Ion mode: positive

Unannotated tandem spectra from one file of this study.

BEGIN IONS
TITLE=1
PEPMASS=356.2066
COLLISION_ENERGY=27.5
291.180 5
309.190 6
315.180 9
333.191 100
334.193 8
351.201 9
356.207 14
END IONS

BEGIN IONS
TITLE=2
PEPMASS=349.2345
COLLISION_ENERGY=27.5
67.055 1
69.070 1
79.055 1
81.071 1
83.086 1
91.055 2
93.070 2
95.049 1
95.086 2
105.070 2
107.086 1
109.101 1
119.085 1
123.080 1
145.944 1
157.100 1
275.200 1
349.234 100
END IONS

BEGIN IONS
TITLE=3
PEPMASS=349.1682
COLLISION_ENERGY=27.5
56.966 55
71.953 11
110.975 13
128.986 25
143.001 7
146.996 23
148.004 9
160.004 5
161.012 11
165.007 6
171.033 6
189.043 9
197.012 8
199.064 22
201.081 8
203.059 12
211.064 9
215.023 15
217.074 39
219.090 6
229.075 97
239.059 10
240.067 5
241.075 7
247.085 85
252.092 9
257.070 29
258.077 25
259.085 13
270.102 5
275.079 7
275.200 8
276.088 16
285.101 7
331.158 35
349.168 100
END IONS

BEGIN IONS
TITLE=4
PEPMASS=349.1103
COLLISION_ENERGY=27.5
84.081 2
85.029 2
101.009 6
113.009 2
119.019 24
131.019 20
133.035 3
137.030 4
143.020 2
145.035 3
149.029 6
153.019 3
155.020 4
161.029 5
168.998 6
169.069 3
173.029 8
185.030 2
187.009 9
187.079 2
196.994 4
199.008 5
205.091 2
215.003 18
219.034 2
229.019 7
231.036 3
241.021 3
247.030 25
248.033 2
259.030 6
277.043 2
289.042 3
317.037 2
331.102 4
349.112 100
END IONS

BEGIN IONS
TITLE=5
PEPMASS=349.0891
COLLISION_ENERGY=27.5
66.092 22
96.059 28
119.019 67
127.038 23
131.019 93
149.030 35
173.030 56
187.010 46
215.003 61
221.049 24
247.030 100
259.078 31
299.136 24
299.892 23
331.098 50
END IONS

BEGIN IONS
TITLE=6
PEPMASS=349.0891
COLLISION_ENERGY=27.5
66.092 22
96.059 28
119.019 67
127.038 23
131.019 93
149.030 35
173.030 56
187.010 46
215.003 61
221.049 24
247.030 100
259.078 31
299.136 24
299.892 23
331.098 50
END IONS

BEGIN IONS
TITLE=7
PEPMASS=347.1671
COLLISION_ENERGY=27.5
71.043 1
136.076 1
164.070 1
185.115 2
347.167 100
END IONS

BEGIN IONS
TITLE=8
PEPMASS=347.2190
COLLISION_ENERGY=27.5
55.055 2
56.050 2
67.055 3
69.070 1
74.060 2
81.070 3
88.076 6
95.086 2
107.086 2
135.080 4
136.062 2
193.049 3
298.312 2
299.315 5
347.219 100
END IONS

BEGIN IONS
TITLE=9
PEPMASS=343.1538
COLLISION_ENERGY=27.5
79.055 10
81.070 14
91.055 18
103.055 21
105.070 15
107.049 34
115.054 12
131.049 15
133.065 11
137.060 83
147.044 13
149.060 15
161.060 77
162.067 26
163.075 43
175.075 59
219.100 14
222.067 11
233.096 19
235.076 15
237.090 15
250.099 10
261.091 16
265.084 32
265.120 14
267.099 13
269.078 13
282.088 12
284.104 17
293.117 32
297.112 78
297.146 11
299.127 41
311.127 100
325.143 48
343.152 62
END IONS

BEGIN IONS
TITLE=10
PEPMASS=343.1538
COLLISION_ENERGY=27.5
79.055 15
81.071 19
91.055 25
103.055 24
105.070 17
107.049 35
115.054 14
130.042 12
131.049 23
133.065 12
137.060 89
142.032 19
146.036 13
147.044 15
149.060 17
151.075 12
161.060 68
162.068 27
163.075 50
175.075 56
181.086 12
207.080 12
219.102 16
233.096 14
237.090 18
261.090 14
265.086 28
265.118 12
282.089 13
284.103 14
293.116 34
297.112 72
299.128 35
311.127 100
325.143 41
343.150 50
END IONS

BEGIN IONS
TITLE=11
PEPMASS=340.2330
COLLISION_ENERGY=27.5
71.086 18
88.113 100
110.071 3
166.062 3
181.086 4
207.066 4
END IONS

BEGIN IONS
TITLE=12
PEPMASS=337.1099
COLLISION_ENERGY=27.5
175.058 1
337.110 100
END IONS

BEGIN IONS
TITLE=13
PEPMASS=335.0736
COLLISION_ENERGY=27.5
70.051 8
70.054 10
85.029 4
119.019 6
123.056 8
123.870 4
173.024 44
185.042 21
191.035 7
203.053 4
205.821 5
219.028 7
229.012 7
234.767 4
247.023 6
257.008 11
259.025 5
275.019 10
276.026 18
285.003 14
291.050 8
303.014 74
335.078 100
END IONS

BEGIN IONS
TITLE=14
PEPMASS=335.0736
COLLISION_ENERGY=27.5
173.042 85
173.166 83
203.052 100
221.161 64
317.083 87
END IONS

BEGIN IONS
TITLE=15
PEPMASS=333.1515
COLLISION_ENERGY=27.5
53.003 2
105.034 2
133.028 3
145.028 1
161.023 6
162.031 1
163.039 1
171.099 3
179.034 1
189.018 10
190.026 1
191.034 3
207.029 1
217.013 12
218.020 2
219.028 1
221.045 2
234.016 2
235.023 3
245.008 8
246.014 1
249.039 13
250.043 1
261.039 1
263.018 1
273.003 11
274.009 2
277.034 3
289.034 1
291.013 2
300.997 13
301.032 1
302.003 1
305.028 2
319.008 1
333.152 100
END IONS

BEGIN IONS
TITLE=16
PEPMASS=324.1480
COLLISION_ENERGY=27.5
56.966 22
81.071 6
93.070 4
96.090 3
98.976 5
105.070 5
116.986 7
128.986 7
134.996 4
146.997 9
165.007 3
185.013 6
199.028 9
203.023 4
203.058 5
213.043 6
213.080 11
214.157 3
216.066 3
217.039 4
231.091 13
239.095 5
242.082 5
243.091 4
251.096 7
257.106 64
260.093 4
269.106 77
275.116 46
280.122 6
283.120 21
287.117 58
292.121 9
301.132 100
319.141 6
324.149 19
END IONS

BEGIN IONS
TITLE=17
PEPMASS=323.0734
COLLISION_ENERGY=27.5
99.103 11
218.093 9
323.074 100
END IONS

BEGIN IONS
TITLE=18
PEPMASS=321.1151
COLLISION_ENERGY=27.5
70.285 1
321.115 100
END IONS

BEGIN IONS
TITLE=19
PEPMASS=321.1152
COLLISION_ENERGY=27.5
119.019 1
133.035 1
247.026 1
257.008 1
259.024 1
275.018 1
285.003 1
303.013 3
321.115 100
END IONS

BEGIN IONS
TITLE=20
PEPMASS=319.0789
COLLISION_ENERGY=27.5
56.966 22
58.018 17
69.034 22
84.082 27
119.019 59
143.019 33
157.011 100
173.029 38
176.980 25
215.002 24
217.014 27
219.030 26
240.806 21
245.009 35
247.025 26
301.089 43
END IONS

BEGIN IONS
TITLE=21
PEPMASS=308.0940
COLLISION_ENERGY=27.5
67.055 3
70.041 7
70.959 6
72.938 15
81.071 4
88.969 3
90.948 14
108.959 8
128.963 4
134.974 3
144.995 6
146.974 4
148.989 3
165.036 4
172.989 3
176.984 4
229.052 24
241.052 3
267.068 17
285.078 100
308.094 13
END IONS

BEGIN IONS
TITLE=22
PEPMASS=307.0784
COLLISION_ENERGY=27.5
81.089 38
243.084 100
290.140 50
END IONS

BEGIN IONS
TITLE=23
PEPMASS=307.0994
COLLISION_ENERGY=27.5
51.079 2
189.847 2
243.084 5
307.103 100
END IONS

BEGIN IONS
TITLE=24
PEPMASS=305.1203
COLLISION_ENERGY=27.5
70.970 2
96.013 1
149.945 1
237.905 1
275.120 1
305.120 100
END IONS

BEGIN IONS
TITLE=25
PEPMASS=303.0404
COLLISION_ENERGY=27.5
119.019 6
137.029 4
177.009 18
178.010 5
179.007 3
219.020 29
220.021 7
221.017 10
243.019 7
261.030 100
262.032 33
263.029 5
END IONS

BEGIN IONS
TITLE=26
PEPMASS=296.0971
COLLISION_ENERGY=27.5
55.055 3
57.071 32
67.055 5
69.071 100
70.078 7
100.997 4
115.076 30
128.992 10
131.007 13
143.007 19
157.023 7
199.070 67
227.065 4
296.097 25
END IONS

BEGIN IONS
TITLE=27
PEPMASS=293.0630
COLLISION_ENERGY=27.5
70.195 13
70.199 6
77.735 4
98.210 8
197.073 5
218.370 4
245.265 3
255.535 4
293.062 100
END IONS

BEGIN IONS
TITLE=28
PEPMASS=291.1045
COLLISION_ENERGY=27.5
70.066 1
72.933 1
128.071 1
159.028 1
186.917 1
215.102 1
291.105 100
END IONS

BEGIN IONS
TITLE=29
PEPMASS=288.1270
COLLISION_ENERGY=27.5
56.966 100
85.029 4
116.986 3
183.033 4
197.048 8
201.043 5
209.049 4
215.059 11
225.043 7
245.085 4
247.099 9
263.095 9
265.111 46
281.105 6
283.121 92
288.123 14
END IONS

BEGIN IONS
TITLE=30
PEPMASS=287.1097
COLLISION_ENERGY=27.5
62.010 1
70.066 1
71.069 1
85.029 2
111.952 1
232.240 1
287.110 100
END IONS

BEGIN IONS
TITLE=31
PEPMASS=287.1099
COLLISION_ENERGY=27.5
69.034 1
132.082 1
143.019 1
153.018 1
153.931 1
161.029 2
186.095 1
217.816 1
256.059 1
287.110 100
END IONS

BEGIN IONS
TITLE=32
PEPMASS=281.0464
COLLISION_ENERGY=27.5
177.009 42
178.010 4
179.007 3
219.020 100
220.021 6
258.031 14
276.042 28
END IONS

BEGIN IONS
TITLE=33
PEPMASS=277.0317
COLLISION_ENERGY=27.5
56.965 12
85.028 8
98.976 13
101.009 22
116.986 10
119.019 67
120.012 7
131.019 19
137.030 7
143.019 17
145.034 13
145.948 7
155.019 10
161.029 81
173.029 22
175.043 12
185.029 18
187.039 12
197.030 8
203.035 10
205.055 10
213.018 10
231.028 32
237.027 10
241.013 9
245.049 16
259.024 34
277.033 100
END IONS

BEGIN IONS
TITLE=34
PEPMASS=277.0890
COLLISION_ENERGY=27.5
62.961 1
69.563 4
115.038 1
277.089 100
END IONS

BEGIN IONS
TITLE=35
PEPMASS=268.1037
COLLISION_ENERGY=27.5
136.062 100
268.104 5
END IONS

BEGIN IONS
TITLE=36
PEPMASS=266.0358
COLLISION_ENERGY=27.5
119.019 10
137.029 4
177.009 23
217.041 3
219.020 27
243.019 7
261.030 100
262.032 4
END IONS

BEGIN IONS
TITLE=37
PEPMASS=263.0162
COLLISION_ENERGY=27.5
85.029 21
101.009 27
131.020 29
143.019 37
161.030 100
173.029 41
226.074 23
240.186 24
263.016 74
END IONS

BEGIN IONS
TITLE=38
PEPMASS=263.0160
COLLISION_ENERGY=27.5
63.093 5
101.009 18
113.009 10
119.019 46
131.019 32
137.029 6
143.019 36
149.029 7
155.019 18
161.030 100
173.029 48
185.029 6
191.040 30
203.040 14
221.051 7
231.037 7
263.015 21
END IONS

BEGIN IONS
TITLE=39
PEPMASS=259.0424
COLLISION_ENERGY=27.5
53.665 2
75.413 2
122.605 2
142.384 2
142.624 3
259.043 100
END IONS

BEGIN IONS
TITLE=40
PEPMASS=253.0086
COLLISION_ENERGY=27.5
71.090 8
112.896 29
194.919 12
253.008 100
END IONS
